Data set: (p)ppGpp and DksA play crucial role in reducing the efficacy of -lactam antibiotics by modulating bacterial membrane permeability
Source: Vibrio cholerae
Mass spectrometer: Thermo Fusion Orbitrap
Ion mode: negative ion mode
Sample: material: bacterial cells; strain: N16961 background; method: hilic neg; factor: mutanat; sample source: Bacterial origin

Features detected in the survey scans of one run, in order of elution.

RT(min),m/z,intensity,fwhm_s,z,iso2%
3.27,251.0442,7.3e3,12,-,-
3.27,602.4716,6.3e3,11,-,-
3.27,974.1318,5.9e3,23,-,-
3.27,782.2847,5.8e3,23,-,-
3.27,400.9621,5.5e3,27,-,-
3.27,298.1565,5.1e3,27,-,-
3.27,135.0504,5.0e3,34,-,-
3.27,161.8423,4.8e3,28,-,-
3.30,199.0377,1.3e4,9,-,-
3.30,488.8714,1.2e4,34,-,-
3.30,286.8537,7.1e3,37,-,-
3.30,992.1028,6.8e3,28,-,-
3.30,263.8896,5.4e3,14,-,-
3.30,141.0668,4.8e3,11,-,-
3.33,254.0803,2.6e4,9,-,-
3.33,102.9566,2.5e4,41,-,-
3.33,452.9127,1.3e4,34,-,-
3.33,256.0773,9.5e3,7,-,-
3.33,122.0327,8.5e3,177,-,-
3.33,388.6583,7.8e3,46,-,-
3.33,342.0096,7.5e3,28,-,-
3.33,282.8089,7.3e3,44,-,-
3.33,281.0993,6.3e3,9,-,-
3.33,314.8850,6.0e3,14,-,-
3.33,344.7232,5.6e3,30,-,-
3.33,454.9100,5.0e3,27,-,-
3.33,340.7286,5.0e3,19,-,-
3.33,284.8954,4.9e3,14,-,-
3.36,160.0614,5.5e4,7,-,-
3.36,255.8222,5.5e4,37,-,-
3.36,416.9362,1.4e4,32,-,-
3.36,120.9287,7.9e3,43,-,-
3.36,104.9537,7.7e3,41,-,-
3.36,374.8019,7.1e3,35,-,-
3.36,208.9346,6.7e3,35,-,-
3.36,112.9991,6.3e3,48,-,-
3.36,374.6815,5.7e3,23,-,-
3.36,326.7519,5.1e3,32,-,-
3.39,316.7230,4.0e4,57,-,-
3.39,120.9276,2.6e4,44,-,-
3.39,276.8248,1.3e4,39,-,-
3.39,292.8378,9.5e3,39,-,-
3.39,103.0399,8.1e3,21,-,-
3.39,280.8117,7.3e3,34,-,-
3.39,270.7906,6.9e3,32,-,-
3.39,695.4857,5.9e3,30,-,-
3.39,192.9585,5.5e3,46,-,-
3.39,637.5270,5.1e3,14,-,-
3.39,670.4138,5.1e3,11,-,-
3.39,250.8220,5.0e3,11,-,-
3.39,357.2146,5.0e3,7,-,-
3.42,259.8164,2.2e4,39,-,-
3.42,325.0324,1.1e4,32,-,-
3.42,564.8014,8.5e3,27,-,-
3.42,108.0214,7.8e3,37,-,-
3.42,160.9113,7.4e3,110,-,-
3.42,310.8982,7.1e3,37,-,-
3.42,366.7704,6.7e3,41,-,-
3.42,376.7993,6.6e3,34,-,-
3.42,285.2712,6.3e3,37,-,-
3.42,500.6590,6.1e3,27,-,-
3.42,209.9491,5.8e3,12,-,-
3.45,173.0818,4.9e4,12,-,-
3.45,490.8687,1.3e4,34,-,-
3.45,300.8693,1.1e4,43,-,-
3.45,397.0801,9.2e3,23,-,-
3.45,302.8668,8.0e3,32,-,-
3.45,398.9648,6.3e3,28,-,-
3.45,487.6643,5.9e3,19,-,-
3.45,226.9366,5.5e3,18,-,-
3.45,188.9717,5.3e3,18,-,-
3.45,492.8659,5.2e3,32,-,-
3.45,364.7730,5.1e3,21,-,-
3.45,376.6788,5.0e3,32,-,-
3.45,216.9078,4.8e3,32,-,-
3.45,676.7082,4.7e3,9,-,-
3.48,268.7932,1.4e4,39,-,-
3.48,268.0710,1.3e4,32,-,-
3.48,130.9573,1.1e4,48,-,-
3.48,290.8405,1.1e4,43,-,-
3.48,219.8455,9.9e3,37,-,-
3.48,342.7258,8.9e3,37,-,-
3.48,380.8894,7.8e3,160,-,-
3.48,261.8926,7.3e3,46,-,-
3.48,189.8614,6.9e3,21,-,-
3.48,324.9138,6.2e3,41,-,-
3.48,638.7342,5.9e3,27,-,-
3.48,970.1374,5.8e3,41,-,-
3.48,252.8192,5.1e3,32,-,-
3.51,330.0693,3.1e4,32,-,-
3.51,159.0298,2.7e4,16,-,-
3.51,162.8421,2.3e4,21,-,-
3.51,164.8394,1.9e4,25,-,-
3.51,343.0037,1.9e4,32,-,-
3.51,216.0514,1.2e4,28,-,-
3.51,246.0985,1.2e4,12,-,-
3.51,182.9300,1.0e4,21,-,-
3.51,155.9110,9.3e3,27,-,-
3.51,216.0990,7.7e3,12,-,-
3.51,115.9205,7.3e3,44,-,-
3.51,166.8348,7.0e3,39,-,-
3.51,157.9080,6.9e3,21,-,-
3.51,145.9496,6.7e3,30,-,-
3.51,489.6616,5.8e3,16,-,-
3.51,240.9524,5.7e3,23,-,-
3.51,136.8629,5.5e3,27,-,-
3.51,552.4975,5.4e3,12,-,-
3.51,213.0172,5.0e3,21,-,-
3.54,341.0062,4.5e4,34,-,-
3.54,365.0507,1.9e4,35,-,-
3.54,351.0350,1.9e4,34,-,-
3.54,562.8042,7.2e3,19,-,-
3.54,215.0328,5.8e3,41,-,-
3.57,414.9388,2.0e4,34,-,-
3.57,368.0252,6.3e3,30,-,-
3.60,304.0537,2.8e4,34,-,-
3.60,420.2508,2.5e4,7,-,-
3.60,266.0897,1.7e4,37,-,-
3.60,376.9829,1.6e4,34,-,-
3.60,378.9802,1.2e4,32,-,-
3.60,188.0928,1.0e4,7,-,-
3.60,302.0663,6.6e3,11,-,-
3.60,236.9714,6.2e3,34,-,-
3.60,472.8976,5.9e3,23,-,-
3.60,424.9678,5.5e3,27,-,-
3.60,399.0772,5.2e3,25,-,-
3.63,266.7961,1.2e4,44,-,-
3.63,301.9020,7.8e3,23,-,-
3.63,521.7025,6.8e3,16,-,-
3.63,371.8400,6.5e3,21,-,-
3.63,313.0213,6.5e3,12,-,-
3.63,314.8851,5.5e3,14,-,-
3.66,333.8841,4.1e4,28,-,-
3.66,223.9748,3.9e4,25,1,-
3.66,317.9102,2.0e4,21,-,-
3.66,208.0008,1.2e4,21,-,-
3.66,321.9044,1.0e4,23,-,-
3.66,238.0949,8.6e3,32,-,-
3.66,560.8634,8.4e3,21,-,-
3.66,523.6999,8.3e3,12,-,-
3.66,705.5444,6.2e3,19,-,-
3.66,108.0210,6.0e3,19,-,-
3.66,232.0453,6.0e3,12,-,-
3.66,187.0221,5.0e3,23,-,-
3.66,483.7465,4.9e3,11,-,-
3.69,187.0975,5.1e4,12,-,-
3.69,335.8813,4.4e4,27,-,-
3.69,297.9074,3.9e4,25,1,77
3.69,231.1351,1.4e4,11,-,-
3.69,281.9335,1.2e4,21,-,-
3.69,245.9747,1.0e4,21,-,-
3.69,301.9363,6.5e3,23,-,-
3.69,617.6353,5.9e3,14,-,-
3.69,229.1559,4.8e3,11,-,-
3.72,319.9073,2.1e4,27,-,-
3.72,243.9776,1.8e4,19,-,-
3.72,307.9363,1.6e4,16,-,-
3.72,248.9734,9.5e3,218,-,-
3.72,283.9306,8.7e3,23,-,-
3.72,218.0296,7.7e3,21,-,-
3.72,631.6118,7.3e3,14,-,-
3.72,558.8663,7.2e3,16,-,-
3.72,373.8372,6.4e3,16,-,-
3.72,331.9808,6.3e3,16,-,-
3.72,317.9650,6.2e3,19,-,-
3.72,691.5675,5.6e3,21,-,-
3.72,360.9032,5.6e3,21,-,-
3.72,166.8365,5.6e3,35,-,-
3.75,234.0036,3.0e4,25,-,-
3.75,188.0158,2.7e4,25,-,-
3.75,261.9486,1.8e4,23,-,-
3.75,337.8785,1.6e4,27,-,-
3.75,225.9718,1.5e4,21,-,-
3.75,180.0162,9.7e3,30,-,-
3.75,229.0485,8.8e3,21,-,-
3.75,208.0476,8.6e3,23,-,-
3.75,707.5418,8.3e3,21,-,-
3.75,136.9967,7.5e3,108,-,-
3.75,447.7700,7.4e3,18,-,-
3.75,213.0378,7.0e3,16,-,-
3.75,267.2331,5.7e3,23,-,-
3.75,409.8141,5.0e3,12,-,-
3.78,259.9515,2.5e4,25,-,-
3.78,151.0389,2.1e4,23,-,-
3.78,248.0193,1.6e4,27,-,-
3.78,311.0242,1.4e4,28,-,-
3.78,309.9336,7.2e3,16,-,-
3.78,154.0369,6.8e3,89,-,-
3.78,193.0718,6.5e3,14,-,-
3.78,689.5702,6.4e3,12,-,-
3.78,709.5390,6.4e3,23,-,-
3.78,209.9978,4.8e3,14,-,-
3.81,181.0479,1.5e4,32,-,-
3.81,473.2184,5.6e3,21,-,-
3.84,119.0234,4.0e4,7,-,-
3.84,182.0319,9.1e3,25,-,-
3.84,336.1585,5.3e3,9,-,-
3.84,272.9113,5.3e3,23,-,-
3.87,306.0249,1.1e4,12,-,-
3.87,117.0328,1.1e4,18,-,-
3.87,329.8596,6.7e3,14,-,-
3.89,117.0342,1.4e4,18,-,-
3.89,434.7316,1.1e4,30,-,-
3.89,364.7938,6.2e3,21,-,-
3.89,139.0011,5.7e3,19,-,-
3.89,220.0828,4.8e3,11,-,-
3.92,238.9367,4.5e4,21,-,-
3.92,277.8610,4.1e4,19,-,-
3.92,304.8377,4.0e4,27,-,-
3.92,279.8580,4.0e4,19,-,-
3.92,338.8172,3.0e4,23,-,-
3.92,264.8846,3.0e4,19,-,-
3.92,230.9050,2.9e4,23,-,-
3.92,117.0033,1.9e4,18,-,-
3.92,167.0209,1.3e4,21,-,-
3.92,306.8353,1.3e4,25,-,-
3.92,529.8198,1.1e4,16,-,-
3.92,173.0567,1.0e4,28,-,-
3.92,415.9343,1.0e4,12,-,-
3.92,248.9106,9.2e3,27,-,-
3.92,117.3561,8.9e3,9,-,-
3.92,324.8404,8.3e3,27,-,-
3.92,240.9349,7.6e3,19,-,-
3.92,236.9785,5.7e3,14,-,-
3.92,250.9078,5.5e3,19,-,-
3.92,531.8174,5.4e3,11,-,-
3.92,379.9576,4.7e3,9,-,-
3.95,211.0013,2.2e4,12,-,-
3.95,420.8672,2.0e4,16,-,-
3.95,216.9447,1.7e4,25,-,-
3.95,342.8117,1.5e4,21,-,-
3.95,498.7765,1.4e4,16,-,-
3.95,281.8551,1.3e4,18,-,-
3.95,532.7559,1.2e4,18,-,-
3.95,294.9840,1.1e4,14,-,-
3.95,608.6860,9.0e3,18,-,-
3.95,243.8813,8.7e3,21,-,-
3.95,322.8433,8.6e3,23,-,-
3.95,417.9315,8.3e3,9,-,-
3.95,527.8225,8.2e3,14,-,-
3.95,482.8024,8.2e3,16,-,-
3.95,314.8668,8.1e3,27,-,-
3.95,416.7445,7.6e3,18,-,-
3.95,350.9119,7.5e3,12,-,-
3.95,592.7118,6.9e3,18,-,-
3.95,185.0067,6.7e3,21,-,-
3.95,312.9561,5.9e3,9,-,-
3.95,520.7764,4.9e3,11,-,-
3.95,193.8155,4.8e3,19,-,-
3.98,346.9345,5.4e4,14,1,32
3.98,310.9579,4.2e4,14,-,-
3.98,340.8144,3.3e4,25,-,-
3.98,384.8904,3.0e4,14,-,-
3.98,348.9138,2.9e4,12,-,-
3.98,252.9524,2.0e4,19,-,-
3.98,288.8638,1.7e4,25,-,-
3.98,332.9399,1.7e4,14,-,-
3.98,422.8644,1.7e4,12,-,-
3.98,442.8491,1.7e4,16,-,-
3.98,154.9751,1.6e4,21,-,-
3.98,496.7791,1.4e4,16,-,-
3.98,540.8733,1.4e4,7,-,-
3.98,386.8880,1.3e4,16,-,-
3.98,368.9166,1.2e4,16,-,-
3.98,422.8466,1.2e4,11,-,-
3.98,200.9807,1.2e4,23,-,-
3.98,428.9845,1.2e4,9,-,-
3.98,330.9606,1.1e4,11,-,-
3.98,235.9186,1.0e4,27,-,-
3.98,536.7505,1.0e4,16,-,-
3.98,116.6831,9.4e3,11,-,-
3.98,518.7790,9.3e3,18,-,-
3.98,406.8725,8.0e3,18,-,-
3.98,572.7088,8.0e3,12,-,-
3.98,606.6884,7.2e3,14,-,-
3.98,370.9140,7.2e3,11,-,-
3.98,466.9404,6.9e3,11,-,-
3.98,542.8709,6.0e3,9,-,-
3.98,336.9138,5.9e3,14,-,-
3.98,502.9172,5.8e3,9,-,-
3.98,630.6679,5.7e3,18,-,-
3.98,291.9036,5.6e3,9,-,-
3.98,500.7742,5.6e3,9,-,-
4.01,217.9709,4.4e4,21,-,-
4.01,201.9970,3.5e4,28,-,-
4.01,458.8231,3.1e4,16,-,-
4.01,212.9339,2.7e4,21,-,-
4.01,460.8204,2.6e4,16,-,-
4.01,176.9749,2.5e4,25,-,-
4.01,286.8666,2.4e4,21,-,-
4.01,380.7678,1.7e4,27,-,-
4.01,214.9964,1.6e4,18,-,-
4.01,534.7531,1.5e4,16,-,-
4.01,241.8842,1.3e4,19,-,-
4.01,222.9627,1.2e4,21,-,-
4.01,444.8464,1.2e4,16,-,-
4.01,462.8181,9.2e3,12,-,-
4.01,117.0062,8.3e3,19,-,-
4.01,682.6184,8.3e3,14,-,-
4.01,674.5011,8.0e3,19,-,-
4.01,117.3569,7.5e3,14,-,-
4.01,424.8619,7.4e3,11,-,-
4.01,690.7361,6.9e3,11,-,-
4.01,199.0224,6.6e3,21,-,-
4.01,556.7350,6.3e3,18,-,-
4.01,194.9471,5.1e3,11,-,-
4.01,116.9452,5.0e3,12,-,-
4.01,479.7220,4.8e3,11,-,-
4.04,302.8405,5.1e4,27,-,-
4.04,378.7703,3.4e4,27,-,-
4.04,93.0456,2.6e4,9,-,-
4.04,362.7964,1.9e4,30,-,-
4.04,266.8818,1.7e4,21,-,-
4.04,117.0349,1.6e4,16,-,-
4.04,360.7992,1.5e4,25,-,-
4.04,117.0046,1.4e4,18,-,-
4.04,312.8694,1.3e4,25,-,-
4.04,480.8050,9.6e3,19,-,-
4.04,214.9310,9.5e3,19,-,-
4.04,412.7499,7.3e3,28,-,-
4.04,398.7730,7.2e3,21,-,-
4.04,322.8982,7.1e3,23,-,-
4.04,456.6978,6.6e3,23,-,-
4.04,396.7760,6.2e3,18,-,-
4.04,296.8955,5.7e3,19,-,-
4.04,317.0493,5.6e3,16,-,-
4.04,610.6832,5.6e3,14,-,-
4.04,666.6444,5.1e3,19,-,-
4.04,346.8225,4.9e3,12,-,-
4.07,452.7030,2.8e4,28,-,-
4.07,376.7731,2.6e4,32,-,-
4.07,526.6357,2.2e4,32,-,-
4.07,454.7004,2.1e4,25,-,-
4.07,436.7289,1.9e4,28,-,-
4.07,510.6614,1.6e4,34,-,-
4.07,333.0232,1.4e4,21,-,-
4.07,530.6301,1.1e4,25,-,-
4.07,414.7471,1.0e4,27,-,-
4.07,586.5916,9.7e3,30,-,-
4.07,516.7818,9.2e3,14,-,-
4.07,584.5945,9.2e3,41,-,-
4.07,676.4982,8.9e3,28,-,-
4.07,660.5244,8.2e3,28,-,-
4.07,662.5219,7.6e3,39,-,-
4.07,684.6161,7.4e3,18,-,-
4.07,658.5273,7.3e3,27,-,-
4.07,420.7550,6.7e3,25,-,-
4.07,588.5890,5.6e3,25,-,-
4.07,388.7993,5.5e3,14,-,-
4.07,468.2475,5.4e3,21,-,-
4.07,598.5712,5.1e3,19,-,-
4.07,808.3892,5.0e3,11,-,-
4.07,326.8851,4.8e3,19,-,-
4.07,494.6876,4.8e3,32,-,-
4.07,594.7092,4.8e3,12,-,-
4.10,528.6329,1.8e4,28,-,-
4.10,512.6589,1.4e4,27,-,-
4.10,438.7262,1.3e4,23,-,-
4.10,600.5682,1.2e4,16,-,-
4.10,524.6383,1.1e4,32,-,-
4.10,508.6645,9.5e3,25,-,-
4.10,602.5657,9.4e3,37,-,-
4.10,257.1508,7.4e3,14,-,-
4.10,514.6563,5.8e3,27,-,-
4.10,734.4572,5.5e3,23,-,-
4.10,678.4955,4.8e3,21,-,-
4.13,450.7057,1.8e4,30,-,-
4.13,254.9681,5.0e3,46,-,-
4.16,199.0725,8.4e3,7,-,-
4.16,277.9922,5.2e3,16,-,-
4.19,163.0400,2.0e4,19,-,-
4.19,279.2331,1.1e4,151,-,-
4.19,268.7933,9.9e3,41,-,-
4.19,292.8379,7.7e3,37,-,-
4.19,604.5631,7.2e3,34,-,-
4.22,139.0229,3.3e4,218,-,-
4.22,219.9785,1.2e4,9,-,-
4.22,614.4507,1.2e4,41,-,-
4.22,538.5206,1.2e4,34,-,-
4.22,300.8693,1.0e4,43,-,-
4.22,91.0551,6.7e3,11,-,-
4.22,286.8537,6.4e3,41,-,-
4.22,262.0182,5.3e3,25,-,-
4.25,164.8394,1.1e4,18,-,-
4.25,234.9992,6.4e3,12,-,-
4.25,181.0506,6.3e3,12,-,-
4.25,192.0513,5.9e3,11,-,-
4.25,170.0238,4.9e3,30,-,-
4.25,169.8772,4.7e3,14,-,-
4.28,102.9567,2.0e4,41,-,-
4.28,558.4894,1.5e4,28,-,-
4.28,121.9439,1.3e4,41,-,-
4.28,242.0783,1.2e4,28,-,-
4.28,278.8222,7.6e3,39,-,-
4.28,72.0089,7.2e3,55,-,-
4.28,766.3107,5.8e3,27,-,-
4.28,238.8011,5.4e3,32,-,-
4.28,302.8668,5.4e3,25,-,-
4.31,255.8222,4.4e4,43,-,-
4.31,484.5567,1.7e4,39,-,-
